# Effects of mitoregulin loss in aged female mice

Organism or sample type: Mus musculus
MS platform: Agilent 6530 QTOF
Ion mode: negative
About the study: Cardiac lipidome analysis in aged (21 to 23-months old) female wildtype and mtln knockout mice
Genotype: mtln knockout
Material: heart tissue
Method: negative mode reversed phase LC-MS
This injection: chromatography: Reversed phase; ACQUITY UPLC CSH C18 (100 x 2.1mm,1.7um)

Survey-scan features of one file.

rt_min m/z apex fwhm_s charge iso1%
10.39 788.5 2.2e3 15 - -
10.39 766.5 1.9e3 14 - -
10.39 772.5 1.4e3 14 - -
10.40 905.5 9.3e2 4 1 89
10.41 907.5 7.9e2 6 1 71
10.42 443.2 5.6e3 5 1 36
10.42 347.2 1.1e3 6 1 28
10.42 301.2 9.9e2 6 - -
10.43 126.9 1.2e4 11 - -
10.43 457.3 9.0e3 4 1 28
10.45 377.3 1.7e3 6 1 28
10.45 124.0 8.8e2 6 - -
10.45 773.5 7.8e2 15 - -
10.46 692.6 1.7e4 2 - -
10.46 771.6 6.6e2 9 - -
10.47 726.6 7.7e2 5 1 52
10.48 833.4 1.5e3 8 1 63
10.49 709.6 2.1e4 5 1 43
10.49 682.6 1.8e4 4 - -
10.49 780.5 1.3e3 10 1 52
10.49 698.6 9.4e2 9 1 50
10.49 1007.7 7.5e2 8 1 67
10.51 774.5 1.4e5 5 1 40
10.51 683.6 1.7e4 6 1 56
10.51 760.6 1.4e3 7 1 47
10.53 692.6 7.0e4 6 1 41
10.53 656.6 7.8e3 7 1 40
10.53 854.6 3.5e3 9 1 47
10.53 804.6 2.7e3 9 1 49
10.53 778.6 1.3e3 15 1 52
10.53 914.7 1.3e3 6 1 59
10.53 874.6 1.1e3 15 1 53
10.53 828.6 1.0e3 9 1 47
10.54 878.6 1.5e4 8 1 48
10.54 850.6 1.3e4 7 1 46
10.54 861.7 2.8e3 6 1 43
10.54 658.6 2.8e3 7 1 42
10.54 826.6 2.2e3 8 1 50
10.54 830.6 2.0e3 15 1 64
10.54 802.6 2.0e3 15 1 49
10.54 832.6 1.5e3 8 - -
10.54 876.6 1.0e3 14 1 63
10.54 789.5 9.5e2 16 - -
10.54 800.6 9.1e2 6 1 56
10.54 834.6 8.7e2 16 1 53
10.55 748.5 1.0e5 7 1 36
10.55 666.6 9.6e4 6 1 38
10.55 856.7 5.7e3 5 1 66
10.58 734.6 1.8e3 7 1 43
10.67 873.7 1.6e3 15 1 59
10.68 760.6 8.6e2 4 - -
10.81 777.5 1.4e3 8 - -
10.84 750.5 3.2e3 6 1 38
10.84 668.6 1.2e3 7 1 49
10.86 747.5 3.0e3 6 - -
10.86 665.6 1.1e3 7 - -
10.90 794.6 1.9e3 7 1 44
10.91 788.5 2.0e3 8 1 43
10.92 712.6 9.0e2 8 1 43
10.92 706.6 8.8e2 6 1 42
10.97 762.5 4.1e4 7 1 39
10.97 680.6 2.8e4 7 1 41
10.97 697.6 2.7e3 9 1 48
10.97 670.6 2.3e3 7 1 47
10.97 748.6 7.7e2 7 1 52
10.98 672.6 1.0e3 6 - -
11.04 1009.7 9.4e2 9 - -
11.06 887.7 6.9e2 7 1 54
11.07 706.6 1.1e3 7 1 41
11.09 795.6 1.7e3 7 1 46
11.09 827.6 1.1e3 6 - -
11.10 794.6 1.5e3 9 - -
11.19 763.6 7.4e2 6 - -
11.23 764.5 1.2e3 7 1 41
11.23 682.6 6.0e2 6 - -
11.25 785.5 7.9e2 5 1 66
11.26 703.6 8.1e2 7 1 50
11.28 652.6 6.9e2 6 1 49
11.32 1592.0 6.6e2 7 1 103
11.35 776.5 5.2e4 8 1 38
11.35 694.6 4.0e4 6 1 40
11.35 711.6 3.3e3 8 1 49
11.35 684.6 2.8e3 8 1 44
11.35 686.6 1.1e3 6 1 42
11.36 762.6 6.8e2 9 - -
11.58 843.6 1.3e3 5 1 48
11.60 778.6 4.3e3 5 1 42
11.60 696.6 1.7e3 5 1 51
11.63 772.0 2.0e3 7 - -
11.64 1544.0 1.1e4 6 1 92
11.64 771.5 2.2e3 6 1 54
11.64 1565.9 6.3e2 8 1 112
11.70 794.6 1.0e3 16 - -
11.73 708.6 9.8e2 7 1 52
11.76 779.6 8.5e2 7 1 55
11.81 1445.9 8.7e2 8 1 91
11.81 1521.0 6.0e2 11 1 55
11.83 1469.9 1.5e3 8 1 81
11.88 1520.0 7.1e2 14 - -
11.92 1496.0 4.7e4 6 1 92
11.92 747.5 8.5e3 6 1 45
11.92 748.0 7.5e3 6 1 17
11.92 1517.9 1.0e3 9 1 101
11.97 731.7 1.2e4 6 1 45
11.99 792.6 8.6e2 6 1 38
12.00 813.6 5.1e3 5 1 55
12.01 126.9 3.1e3 12 - -
12.03 585.3 8.0e2 41 1 51
12.05 1522.0 2.2e3 7 1 95
12.05 1546.0 1.4e3 9 1 91
12.06 722.7 6.6e2 6 - -
12.08 804.6 2.6e3 6 1 41
12.10 1421.9 2.3e3 7 1 91
12.10 1472.0 1.5e3 15 1 97
12.19 724.0 5.7e3 6 1 16
12.20 1448.0 5.6e4 6 1 87
12.20 723.5 6.5e3 6 1 41
12.20 1469.9 1.2e3 9 1 96
12.32 1474.0 4.2e3 7 1 88
12.32 736.5 8.9e2 8 1 46
12.33 748.5 3.2e3 8 1 40
12.33 737.0 7.6e2 8 - -
12.34 1498.0 1.6e4 7 1 95
12.34 749.0 2.8e3 7 1 18
12.40 126.9 2.4e3 20 - -
12.40 1524.0 1.2e3 9 1 108
12.54 1424.0 1.7e3 9 1 86
12.60 725.0 2.6e3 8 1 19
12.61 1450.0 3.4e4 7 1 89
12.61 724.5 2.9e3 8 1 47
12.61 1472.0 1.3e3 9 1 85
12.71 1476.0 3.2e3 9 1 84
12.74 1500.0 1.3e3 9 1 97
12.87 211.9 6.2e2 11 - -
12.91 147.0 6.4e2 8 - -
12.98 1426.0 1.3e3 9 1 87
13.00 1452.0 1.1e4 7 1 86
13.03 1474.0 1.4e3 9 1 80
13.04 726.0 1.4e3 10 - -
13.05 725.5 1.5e3 10 1 47
13.05 1164.9 8.2e2 6 1 97
13.06 1165.4 1.0e3 6 1 48
13.08 1478.0 1.3e3 9 1 89
13.08 738.5 6.2e2 8 1 53
13.16 181.1 6.1e2 6 - -
13.28 126.9 3.1e3 47 - -
13.29 211.9 7.0e2 13 - -
13.30 147.0 7.8e2 25 - -
13.35 1428.0 9.4e2 7 1 71
13.40 1454.0 6.6e2 9 1 86
13.54 113.0 7.2e3 14 - -
13.61 181.1 1.4e3 19 - -
13.77 147.0 6.3e2 13 - -
13.96 113.0 8.3e3 15 - -
14.04 230.0 6.6e2 29 - -
14.06 179.1 6.9e2 23 - -
14.07 181.1 1.5e3 28 - -
14.08 249.0 6.1e2 31 - -
14.26 1053.9 5.4e3 4 1 71
14.26 126.9 3.3e3 13 - -
14.27 211.9 9.4e2 8 - -
14.30 147.0 8.3e2 14 - -
14.34 181.1 1.7e3 12 - -
14.37 113.0 8.1e3 10 - -
14.41 179.1 7.9e2 11 - -
14.43 377.3 1.5e3 26 - -
14.47 130.0 6.4e2 9 - -
14.49 1053.9 6.4e2 4 1 72
14.57 276.8 8.7e2 4 - -
14.73 878.6 3.3e3 45 1 58
14.73 790.5 2.7e3 38 - -
14.73 851.6 1.8e3 41 - -
14.73 854.6 9.5e2 41 - -
14.73 788.5 7.0e2 34 1 49
14.75 762.5 9.9e2 40 - -
14.75 826.6 7.8e2 29 - -
14.75 746.5 6.1e2 44 - -
14.76 804.6 7.6e2 36 1 48
14.79 850.6 3.3e3 45 - -
14.79 791.5 1.4e3 38 - -
14.84 211.9 2.7e3 63 - -
14.84 852.6 8.4e2 48 - -
14.86 774.5 6.5e2 35 - -
14.89 1122.0 6.4e2 4 1 78
14.92 830.6 5.9e2 36 - -
14.98 126.9 7.9e3 58 - -
14.99 1190.1 4.6e3 4 1 92
15.09 1258.1 1.5e4 4 1 99
15.09 119.9 6.1e2 40 - -
15.10 147.0 1.8e3 70 - -
15.18 1326.2 4.1e3 4 1 103
15.22 444.6 8.3e2 58 - -
15.23 131.0 1.1e3 44 - -
15.24 276.8 3.0e3 65 - -
15.36 181.1 6.4e2 22 - -
16.91 377.3 1.3e3 146 - -
17.41 341.9 7.8e2 76 - -
17.67 113.0 6.7e3 6 - -
17.67 249.0 1.0e3 5 - -
17.67 316.9 7.2e2 4 - -
